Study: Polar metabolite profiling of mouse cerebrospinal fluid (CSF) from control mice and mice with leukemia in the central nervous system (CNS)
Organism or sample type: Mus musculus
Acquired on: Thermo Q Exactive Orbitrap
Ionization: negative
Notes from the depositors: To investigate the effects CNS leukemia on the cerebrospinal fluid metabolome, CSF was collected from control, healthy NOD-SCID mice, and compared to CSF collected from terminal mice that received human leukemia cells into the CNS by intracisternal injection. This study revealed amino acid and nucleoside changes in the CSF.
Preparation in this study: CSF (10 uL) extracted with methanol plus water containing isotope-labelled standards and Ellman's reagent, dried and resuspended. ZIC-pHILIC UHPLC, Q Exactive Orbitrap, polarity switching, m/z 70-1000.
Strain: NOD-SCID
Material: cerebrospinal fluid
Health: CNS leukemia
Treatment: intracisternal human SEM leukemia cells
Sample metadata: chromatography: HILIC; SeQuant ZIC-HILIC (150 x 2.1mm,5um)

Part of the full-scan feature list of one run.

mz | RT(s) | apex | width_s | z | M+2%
393.068 | 449 | 1.4e6 | 11 | - | -
435.079 | 449 | 1.3e6 | 17 | - | -
212.114 | 449 | 1.2e6 | 13 | - | -
458.903 | 449 | 1.1e6 | 11 | - | -
148.994 | 449 | 8.9e5 | 11 | - | -
371.063 | 449 | 8.6e5 | 19 | - | -
315.036 | 449 | 8.5e5 | 14 | - | -
173.046 | 449 | 8.3e5 | 38 | - | -
234.098 | 449 | 7.0e5 | 16 | - | -
311.041 | 449 | 7.0e5 | 5 | - | -
386.074 | 449 | 5.8e5 | 6 | - | -
167.035 | 449 | 5.7e5 | 9 | - | -
251.041 | 449 | 5.6e5 | 9 | - | -
305.042 | 449 | 5.0e5 | 14 | - | -
461.075 | 450 | 5.3e6 | 9 | 1 | -
247.046 | 450 | 5.3e6 | 26 | 1 | -
345.047 | 450 | 3.6e6 | 21 | - | -
453.090 | 450 | 3.2e6 | 13 | 1 | -
431.064 | 450 | 2.9e6 | 15 | 1 | -
375.058 | 450 | 2.6e6 | 17 | - | -
423.079 | 450 | 2.4e6 | 14 | - | -
373.079 | 450 | 2.2e6 | 16 | - | -
299.041 | 450 | 1.6e6 | 19 | - | -
327.036 | 450 | 1.4e6 | 11 | - | -
387.059 | 450 | 1.4e6 | 22 | - | -
321.047 | 450 | 1.3e6 | 21 | - | -
162.041 | 450 | 5.9e6 | 29 | - | -
151.061 | 450 | 5.8e6 | 16 | - | -
165.041 | 450 | 4.8e6 | 17 | - | -
239.020 | 450 | 3.6e6 | 21 | - | -
219.051 | 450 | 3.3e6 | 25 | - | -
141.019 | 450 | 3.2e6 | 24 | - | -
243.051 | 450 | 3.2e6 | 12 | - | -
162.023 | 450 | 2.6e6 | 22 | - | -
264.073 | 450 | 2.5e6 | 25 | - | -
153.019 | 450 | 2.3e6 | 25 | - | -
263.066 | 450 | 2.1e6 | 15 | - | -
245.078 | 450 | 2.1e6 | 11 | - | -
380.987 | 450 | 1.9e6 | 47 | - | -
121.064 | 450 | 1.4e6 | 17 | - | -
